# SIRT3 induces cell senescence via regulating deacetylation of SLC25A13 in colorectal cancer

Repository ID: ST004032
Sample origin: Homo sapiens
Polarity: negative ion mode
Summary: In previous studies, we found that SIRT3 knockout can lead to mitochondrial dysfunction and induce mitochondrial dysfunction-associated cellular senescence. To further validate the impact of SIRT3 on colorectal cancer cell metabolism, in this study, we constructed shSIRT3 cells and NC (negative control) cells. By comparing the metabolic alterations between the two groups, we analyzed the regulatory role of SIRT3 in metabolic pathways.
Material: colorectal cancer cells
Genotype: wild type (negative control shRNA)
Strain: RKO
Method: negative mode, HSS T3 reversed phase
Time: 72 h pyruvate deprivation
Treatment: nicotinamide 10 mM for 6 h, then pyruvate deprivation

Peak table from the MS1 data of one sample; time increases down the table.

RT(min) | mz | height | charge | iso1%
11.33 | 634.3313 | 1.1e6 | - | -
11.33 | 497.3465 | 6.8e5 | 1 | 31
11.33 | 452.3133 | 3.6e5 | - | -
11.33 | 733.5475 | 2.3e5 | - | -
11.33 | 546.2808 | 2.2e5 | - | -
11.33 | 873.5633 | 1.9e5 | - | -
11.33 | 228.9927 | 1.9e5 | - | -
11.33 | 112.0021 | 1.8e5 | - | -
11.33 | 764.5213 | 1.7e5 | - | -
11.34 | 353.0475 | 8.2e5 | - | -
11.34 | 187.1323 | 8.1e5 | - | -
11.34 | 480.3085 | 7.5e5 | - | -
11.34 | 850.5569 | 5.6e5 | - | -
11.34 | 211.1324 | 3.6e5 | - | -
11.34 | 91.0283 | 3.2e5 | - | -
11.34 | 305.2473 | 2.6e5 | - | -
11.34 | 667.1876 | 2.4e5 | - | -
11.34 | 215.1638 | 2.0e5 | - | -
11.36 | 722.4947 | 5.5e5 | - | -
11.36 | 96.8358 | 5.4e5 | - | -
11.36 | 504.3078 | 5.2e5 | - | -
11.36 | 257.1746 | 4.7e5 | - | -
11.36 | 815.5522 | 3.5e5 | - | -
11.36 | 511.3031 | 3.5e5 | - | -
11.36 | 794.5445 | 3.4e5 | - | -
11.36 | 435.2498 | 3.1e5 | - | -
11.36 | 750.5733 | 2.6e5 | - | -
11.36 | 453.1775 | 2.2e5 | - | -
11.36 | 870.5441 | 1.9e5 | - | -
11.36 | 259.1540 | 1.8e5 | - | -
11.36 | 146.0441 | 1.7e5 | - | -
11.36 | 791.5168 | 1.6e5 | - | -
11.37 | 828.5724 | 1.1e6 | - | -
11.37 | 790.5930 | 6.9e5 | 1 | 51
11.37 | 510.2903 | 6.0e5 | - | -
11.37 | 763.5290 | 4.9e5 | - | -
11.37 | 415.3164 | 4.9e5 | - | -
11.37 | 197.0188 | 3.9e5 | - | -
11.37 | 272.1679 | 3.3e5 | - | -
11.37 | 821.5666 | 3.1e5 | - | -
11.37 | 838.5930 | 2.7e5 | - | -
11.37 | 855.6559 | 2.5e5 | - | -
11.37 | 814.5933 | 2.4e5 | - | -
11.37 | 89.1746 | 2.0e5 | - | -
11.37 | 83.0626 | 1.9e5 | - | -
11.37 | 180.9714 | 1.9e5 | - | -
11.37 | 490.3283 | 1.9e5 | - | -
11.37 | 796.5105 | 1.9e5 | - | -
11.39 | 806.5796 | 1.8e6 | 1 | 24
11.39 | 788.5408 | 1.3e6 | 1 | 47
11.39 | 832.5956 | 8.3e5 | - | -
11.39 | 788.5781 | 7.8e5 | - | -
11.39 | 824.5416 | 7.0e5 | - | -
11.39 | 544.3038 | 6.2e5 | 1 | 24
11.39 | 620.2897 | 5.7e5 | - | -
11.39 | 586.3432 | 5.1e5 | - | -
11.39 | 89.3986 | 5.0e5 | - | -
11.39 | 86.0600 | 3.0e5 | - | -
11.39 | 335.2215 | 2.8e5 | - | -
11.39 | 89.3970 | 2.5e5 | - | -
11.39 | 818.5510 | 2.2e5 | - | -
11.39 | 560.2971 | 2.1e5 | - | -
11.39 | 201.1481 | 2.1e5 | - | -
11.39 | 119.0232 | 1.8e5 | - | -
11.39 | 792.5711 | 1.7e5 | - | -
11.39 | 765.5801 | 1.7e5 | - | -
11.39 | 83.1691 | 1.7e5 | - | -
11.41 | 522.2817 | 1.7e6 | - | -
11.41 | 597.3021 | 1.3e6 | 1 | 34
11.41 | 749.5679 | 1.2e6 | - | -
11.41 | 719.5317 | 1.1e6 | 1 | 47
11.41 | 287.2216 | 8.8e5 | - | -
11.41 | 225.1482 | 3.0e5 | - | -
11.41 | 86.2839 | 2.5e5 | - | -
11.41 | 842.5130 | 2.3e5 | - | -
11.41 | 269.1383 | 2.3e5 | - | -
11.41 | 844.5276 | 2.3e5 | - | -
11.41 | 394.2347 | 2.2e5 | - | -
11.41 | 172.0962 | 2.0e5 | - | -
11.42 | 524.3336 | 1.9e6 | 1 | 26
11.42 | 450.2972 | 1.7e6 | 1 | 25
11.42 | 464.3136 | 1.3e6 | 1 | 25
11.42 | 762.5258 | 1.2e6 | - | -
11.42 | 826.5572 | 1.1e6 | 1 | 60
11.42 | 569.2708 | 4.7e5 | - | -
11.42 | 772.5096 | 4.0e5 | - | -
11.42 | 328.2301 | 3.2e5 | - | -
11.42 | 189.0765 | 1.8e5 | - | -
11.42 | 584.3551 | 1.8e5 | - | -
11.44 | 554.3440 | 1.4e6 | - | -
11.44 | 746.5506 | 1.2e6 | - | -
11.44 | 360.2742 | 9.2e5 | - | -
11.44 | 764.5772 | 3.7e5 | - | -
11.44 | 712.4897 | 2.8e5 | - | -
11.44 | 792.5332 | 2.3e5 | - | -
11.44 | 393.1703 | 2.1e5 | - | -
11.46 | 436.2447 | 2.5e5 | - | -
11.46 | 771.4981 | 1.7e5 | - | -
11.46 | 564.3284 | 1.6e5 | - | -
11.47 | 762.5623 | 1.5e6 | - | -
11.47 | 251.1276 | 2.5e5 | - | -
11.47 | 812.5776 | 2.3e5 | - | -
11.49 | 801.5450 | 1.6e6 | - | -
11.49 | 526.2915 | 4.2e5 | 1 | 45
11.49 | 746.4967 | 3.5e5 | - | -
11.49 | 872.5612 | 3.5e5 | - | -
11.49 | 818.5873 | 3.1e5 | - | -
11.49 | 760.5467 | 2.9e5 | - | -
11.49 | 853.5756 | 2.6e5 | - | -
11.49 | 184.9143 | 2.5e5 | - | -
11.49 | 89.1745 | 2.0e5 | - | -
11.51 | 492.3077 | 8.6e5 | - | -
11.51 | 790.5550 | 5.4e5 | - | -
11.51 | 496.2663 | 3.6e5 | - | -
11.51 | 207.1375 | 3.4e5 | - | -
11.51 | 86.0585 | 1.7e5 | - | -
11.52 | 555.3475 | 3.9e5 | - | -
11.52 | 213.1482 | 2.3e5 | - | -
11.54 | 524.2973 | 1.1e6 | 1 | 30
11.54 | 598.3432 | 3.4e5 | - | -
11.54 | 851.5604 | 3.1e5 | - | -
11.54 | 494.2871 | 2.7e5 | - | -
11.54 | 466.3280 | 2.6e5 | - | -
11.54 | 283.1903 | 2.3e5 | - | -
11.54 | 539.3165 | 1.8e5 | - | -
11.54 | 112.0021 | 1.7e5 | - | -
11.54 | 117.0538 | 1.6e5 | - | -
11.55 | 630.3693 | 6.5e5 | - | -
11.55 | 524.1696 | 3.2e5 | - | -
11.55 | 814.5566 | 2.4e5 | - | -
11.55 | 154.0491 | 1.8e5 | - | -
11.57 | 360.2741 | 1.4e6 | 1 | 24
11.57 | 594.3753 | 1.0e6 | 1 | 35
11.57 | 287.2216 | 6.9e5 | - | -
11.57 | 145.0499 | 6.9e5 | - | -
11.57 | 448.2452 | 6.6e5 | - | -
11.57 | 852.5721 | 5.2e5 | - | -
11.57 | 492.2328 | 4.7e5 | - | -
11.57 | 493.3112 | 3.0e5 | - | -
11.57 | 822.5255 | 2.6e5 | - | -
11.57 | 791.5593 | 2.5e5 | - | -
11.57 | 210.0758 | 2.2e5 | - | -
11.57 | 299.2216 | 1.6e5 | - | -
11.59 | 507.2901 | 2.5e5 | - | -
11.59 | 816.5717 | 2.4e5 | - | -
11.59 | 314.2408 | 1.9e5 | - | -
11.60 | 351.2162 | 6.2e5 | - | -
11.60 | 499.3117 | 6.0e5 | - | -
11.60 | 601.3434 | 5.4e5 | - | -
11.60 | 798.5257 | 5.0e5 | - | -
11.60 | 528.3073 | 3.3e5 | - | -
11.60 | 566.2479 | 2.4e5 | - | -
11.60 | 299.2579 | 1.7e5 | - | -
11.62 | 459.2597 | 1.4e6 | - | -
11.62 | 437.2385 | 1.3e6 | 1 | 22
11.62 | 410.2198 | 9.0e5 | - | -
11.62 | 492.1789 | 7.4e5 | - | -
11.62 | 887.5495 | 6.4e5 | - | -
11.62 | 458.2757 | 6.0e5 | - | -
11.62 | 527.3527 | 5.8e5 | - | -
11.62 | 458.2044 | 4.4e5 | - | -
11.62 | 527.3077 | 3.7e5 | - | -
11.62 | 390.2381 | 2.7e5 | - | -
11.62 | 876.5719 | 2.5e5 | - | -
11.62 | 461.2659 | 2.0e5 | - | -
11.62 | 792.5708 | 1.7e5 | - | -
11.62 | 227.2001 | 1.6e5 | - | -
11.64 | 580.2843 | 2.0e6 | 1 | 26
11.64 | 502.2689 | 1.4e6 | 1 | 20
11.64 | 584.2271 | 1.2e6 | 1 | 36
11.64 | 979.5968 | 1.0e6 | 1 | 50
11.64 | 529.2890 | 6.7e5 | - | -
11.64 | 556.3226 | 4.0e5 | - | -
11.64 | 464.2745 | 4.0e5 | - | -
11.64 | 770.4950 | 3.4e5 | - | -
11.64 | 848.5340 | 3.3e5 | 1 | 57
11.64 | 412.2172 | 3.2e5 | - | -
11.64 | 209.0653 | 3.0e5 | - | -
11.64 | 242.1749 | 1.7e5 | - | -
11.64 | 128.0752 | 1.6e5 | - | -
11.65 | 536.2972 | 1.7e6 | 1 | 26
11.65 | 917.5602 | 7.0e5 | - | -
11.65 | 253.2155 | 6.0e5 | - | -
11.65 | 789.5814 | 3.8e5 | - | -
11.65 | 271.1903 | 3.4e5 | - | -
11.65 | 556.2671 | 2.2e5 | - | -
11.67 | 480.3082 | 1.6e6 | 1 | 30
11.67 | 582.3025 | 1.1e6 | 1 | 29
11.67 | 467.2840 | 8.8e5 | - | -
11.67 | 751.5275 | 4.6e5 | 1 | 44
11.67 | 96.8362 | 4.3e5 | - | -
11.67 | 367.1567 | 2.6e5 | - | -
11.67 | 732.5151 | 2.1e5 | - | -
11.67 | 877.5749 | 1.7e5 | - | -
11.68 | 586.3127 | 1.1e6 | 1 | 32
11.68 | 136.8897 | 1.0e6 | - | -
11.68 | 135.8929 | 3.5e5 | - | -
11.68 | 459.2007 | 2.3e5 | - | -
11.68 | 479.3321 | 2.1e5 | - | -
11.68 | 865.4990 | 1.9e5 | - | -
11.68 | 132.8983 | 1.9e5 | - | -
11.68 | 530.3232 | 1.8e5 | - | -
11.68 | 596.3546 | 1.7e5 | - | -
11.68 | 270.1335 | 1.6e5 | - | -
11.70 | 195.1374 | 1.1e6 | - | -
11.70 | 825.5449 | 4.6e5 | - | -
11.70 | 799.5294 | 2.4e5 | - | -
11.72 | 285.2059 | 4.7e5 | - | -
11.72 | 268.1332 | 2.9e5 | - | -
11.72 | 582.3380 | 2.3e5 | - | -
11.72 | 486.3431 | 2.0e5 | - | -
11.72 | 588.3284 | 1.9e5 | - | -
11.72 | 525.3000 | 1.7e5 | - | -
11.73 | 273.0910 | 1.0e6 | - | -
11.73 | 313.2371 | 8.6e5 | 1 | 22
11.73 | 526.3132 | 5.3e5 | - | -
11.73 | 592.3593 | 2.9e5 | - | -
11.73 | 638.2377 | 2.1e5 | - | -
11.73 | 736.5125 | 2.0e5 | - | -
11.75 | 550.3487 | 3.4e5 | - | -
11.76 | 943.5758 | 6.7e5 | 1 | 46
11.76 | 269.1747 | 2.7e5 | - | -
11.76 | 234.1486 | 2.6e5 | - | -
11.76 | 550.3130 | 2.4e5 | - | -
11.76 | 103.0382 | 2.1e5 | - | -
11.76 | 154.0492 | 1.7e5 | - | -
11.78 | 550.1857 | 1.9e6 | 1 | 35
11.78 | 901.5292 | 1.1e6 | 1 | 41
11.78 | 483.3166 | 4.6e5 | - | -
11.78 | 96.8365 | 3.8e5 | - | -
11.78 | 466.2552 | 2.8e5 | - | -
11.78 | 112.5658 | 2.1e5 | - | -
11.78 | 152.0335 | 1.7e5 | - | -
11.80 | 145.0495 | 9.8e5 | - | -
11.80 | 478.3282 | 8.9e5 | - | -
11.80 | 438.2608 | 8.6e5 | - | -
11.80 | 414.3209 | 8.0e5 | 1 | 24
11.80 | 311.2216 | 7.9e5 | - | -
11.80 | 820.5660 | 5.0e5 | - | -
11.80 | 213.1117 | 2.1e5 | - | -
11.81 | 524.3331 | 1.2e6 | 1 | 29
11.81 | 99.9239 | 8.9e5 | - | -
11.81 | 266.1022 | 8.5e5 | - | -
11.81 | 215.1638 | 3.9e5 | - | -
11.81 | 404.1486 | 2.3e5 | - | -
11.81 | 458.2660 | 2.3e5 | - | -
11.81 | 255.1954 | 1.9e5 | - | -
11.81 | 215.1274 | 1.8e5 | - | -
11.81 | 819.4946 | 1.7e5 | - | -
11.83 | 259.0964 | 2.0e6 | - | -
11.83 | 243.1952 | 2.9e5 | - | -
11.83 | 656.3179 | 2.2e5 | - | -
11.83 | 112.0385 | 1.8e5 | - | -
11.85 | 286.1834 | 1.1e6 | 1 | 14
11.85 | 582.3389 | 4.3e5 | - | -
11.85 | 576.3394 | 4.3e5 | - | -
11.85 | 457.1170 | 4.1e5 | - | -
11.86 | 528.2854 | 1.5e6 | 1 | 27
11.86 | 555.3033 | 7.6e5 | 1 | 37
11.86 | 554.3078 | 3.3e5 | - | -
11.86 | 134.5792 | 2.5e5 | - | -
11.88 | 610.2426 | 1.7e6 | 1 | 35
11.88 | 993.5917 | 8.9e5 | 1 | 62
11.88 | 339.1649 | 5.6e5 | - | -
11.88 | 638.2375 | 4.3e5 | 1 | 32
11.88 | 632.3174 | 4.1e5 | - | -
11.88 | 293.1599 | 3.1e5 | - | -
11.88 | 576.2689 | 2.5e5 | - | -
11.88 | 969.5902 | 2.4e5 | - | -
11.88 | 337.2373 | 2.3e5 | - | -
11.89 | 526.3128 | 2.1e6 | 1 | 29
11.89 | 315.2526 | 1.3e6 | 1 | 22
11.91 | 552.3649 | 5.2e5 | 1 | 36
11.91 | 190.0718 | 1.7e5 | - | -
11.93 | 273.0758 | 2.2e6 | 1 | 16
11.93 | 496.3027 | 3.6e5 | - | -
11.93 | 624.2012 | 3.1e5 | - | -
11.93 | 225.1482 | 2.8e5 | - | -
11.93 | 270.2144 | 2.3e5 | - | -
11.94 | 438.2608 | 1.0e6 | - | -
11.94 | 96.8354 | 3.9e5 | - | -
11.94 | 592.2630 | 3.2e5 | - | -
11.94 | 335.2216 | 2.8e5 | - | -
11.94 | 498.3186 | 2.7e5 | - | -
11.94 | 507.3267 | 1.6e5 | - | -
11.96 | 508.3389 | 7.2e5 | 1 | 25
11.96 | 82.0392 | 1.8e5 | - | -
11.98 | 256.1905 | 2.1e5 | - | -
11.99 | 434.2657 | 1.3e6 | 1 | 25
11.99 | 568.2634 | 6.6e5 | - | -
11.99 | 600.2011 | 4.8e5 | - | -
11.99 | 293.2111 | 4.7e5 | - | -
12.01 | 612.3281 | 2.1e6 | 1 | 38
12.01 | 464.2762 | 1.5e6 | - | -
12.01 | 269.2111 | 1.4e6 | - | -
12.01 | 243.1952 | 8.2e5 | - | -
12.01 | 205.9647 | 4.4e5 | - | -
12.01 | 544.2638 | 2.7e5 | - | -
12.01 | 576.2010 | 2.5e5 | - | -
12.01 | 422.2280 | 2.2e5 | - | -
12.03 | 317.2108 | 5.0e5 | - | -
12.03 | 504.3076 | 2.0e5 | - | -
12.04 | 215.1637 | 1.9e5 | - | -
12.06 | 285.2059 | 4.8e5 | - | -
12.06 | 241.1796 | 2.2e5 | - | -
12.07 | 267.1954 | 3.7e5 | - | -
12.07 | 353.1955 | 2.2e5 | - | -
12.09 | 588.3283 | 1.6e6 | 1 | 35
12.09 | 371.2533 | 2.1e5 | - | -
12.11 | 132.9215 | 1.6e6 | - | -
12.11 | 288.8800 | 3.2e5 | - | -
12.12 | 390.2383 | 8.8e5 | - | -
12.12 | 688.4895 | 5.0e5 | - | -
12.12 | 374.1381 | 4.5e5 | - | -
12.12 | 580.2328 | 3.1e5 | - | -
12.12 | 686.4737 | 2.8e5 | 1 | 42
12.12 | 856.6035 | 2.4e5 | - | -
12.12 | 528.2989 | 1.8e5 | - | -
12.12 | 377.0684 | 1.8e5 | - | -
12.12 | 169.0499 | 1.6e5 | - | -
12.14 | 145.0498 | 1.6e6 | - | -
12.14 | 269.1301 | 9.3e5 | - | -
12.14 | 96.8355 | 4.6e5 | - | -
12.14 | 552.3289 | 4.5e5 | - | -
12.14 | 885.5452 | 4.2e5 | - | -
12.14 | 377.2712 | 3.2e5 | - | -
12.14 | 233.1533 | 2.4e5 | - | -
12.15 | 114.9322 | 1.6e6 | - | -
12.15 | 488.0787 | 7.5e5 | 1 | 41
12.15 | 810.5264 | 5.6e5 | - | -
12.15 | 836.5327 | 3.8e5 | - | -
12.15 | 883.5309 | 3.5e5 | - | -
12.15 | 164.0334 | 3.0e5 | - | -
12.15 | 473.1702 | 2.8e5 | - | -
12.15 | 857.5148 | 2.6e5 | - | -
12.15 | 876.5037 | 2.4e5 | - | -
12.17 | 528.2709 | 5.3e5 | 1 | 24
12.17 | 787.5301 | 4.4e5 | - | -
12.17 | 305.2473 | 2.4e5 | - | -
12.17 | 283.2267 | 2.4e5 | - | -
12.17 | 115.9144 | 2.2e5 | - | -
12.17 | 768.5489 | 2.1e5 | - | -
12.19 | 584.3179 | 6.5e5 | - | -
12.20 | 118.9250 | 9.5e5 | - | -
12.20 | 115.9230 | 2.4e5 | - | -
12.22 | 422.2659 | 1.4e6 | 1 | 24
12.22 | 343.2263 | 5.0e5 | 1 | 24
12.22 | 481.3626 | 4.0e5 | - | -
12.22 | 404.1486 | 3.3e5 | - | -
12.22 | 431.1877 | 2.5e5 | - | -
12.22 | 381.2741 | 2.4e5 | - | -
12.22 | 116.9310 | 2.1e5 | - | -
12.22 | 228.9927 | 1.8e5 | - | -
12.22 | 886.5494 | 1.7e5 | - | -
12.23 | 460.2816 | 8.0e5 | - | -
12.23 | 383.1878 | 5.3e5 | - | -
12.23 | 94.0028 | 3.7e5 | - | -
12.23 | 196.0235 | 2.8e5 | - | -
12.23 | 741.5241 | 2.5e5 | - | -
12.25 | 239.0660 | 5.1e5 | - | -
12.27 | 271.2267 | 1.2e6 | 1 | 21
12.27 | 173.9244 | 5.0e5 | - | -
12.27 | 428.3152 | 2.0e5 | - | -
12.27 | 138.0290 | 1.8e5 | - | -
12.27 | 614.3438 | 1.7e5 | - | -
12.28 | 506.3230 | 1.3e6 | 1 | 29
12.30 | 327.2526 | 1.7e5 | - | -
12.32 | 134.0453 | 2.2e6 | - | -
12.32 | 147.0280 | 3.1e5 | - | -
12.33 | 84.9493 | 2.0e6 | - | -
12.33 | 552.3285 | 2.9e5 | - | -
12.33 | 345.2420 | 2.6e5 | - | -
12.35 | 117.0173 | 1.9e6 | - | -
12.35 | 144.0647 | 7.6e5 | - | -
12.35 | 371.1516 | 3.4e5 | - | -
12.37 | 610.3336 | 8.4e5 | 1 | 30
12.38 | 243.1952 | 1.2e6 | - | -
12.38 | 299.2578 | 9.6e5 | - | -
12.38 | 115.9144 | 2.6e5 | - | -
12.38 | 419.1515 | 1.9e5 | - | -
12.40 | 409.2028 | 1.4e6 | 1 | 30
12.40 | 321.2420 | 4.9e5 | 1 | 34
12.40 | 394.3309 | 3.5e5 | - | -
12.40 | 353.1623 | 1.9e5 | - | -
12.41 | 84.9493 | 1.9e6 | - | -
12.41 | 568.3231 | 1.9e6 | 1 | 34
12.41 | 448.2817 | 7.2e5 | 1 | 31
12.41 | 118.9249 | 6.1e5 | - | -
12.41 | 255.2315 | 5.8e5 | 1 | 19
12.41 | 594.3932 | 3.2e5 | - | -
12.41 | 384.1592 | 2.7e5 | - | -
12.41 | 91.0281 | 2.1e5 | - | -
12.41 | 183.0658 | 1.8e5 | - | -
12.41 | 106.0429 | 1.6e5 | - | -
12.43 | 145.0498 | 1.8e6 | - | -
12.43 | 183.9326 | 1.3e6 | - | -
12.43 | 458.2893 | 7.6e5 | - | -
12.43 | 277.1432 | 7.5e5 | - | -
12.43 | 552.2013 | 5.3e5 | 1 | 30
12.43 | 528.3073 | 4.5e5 | 1 | 35
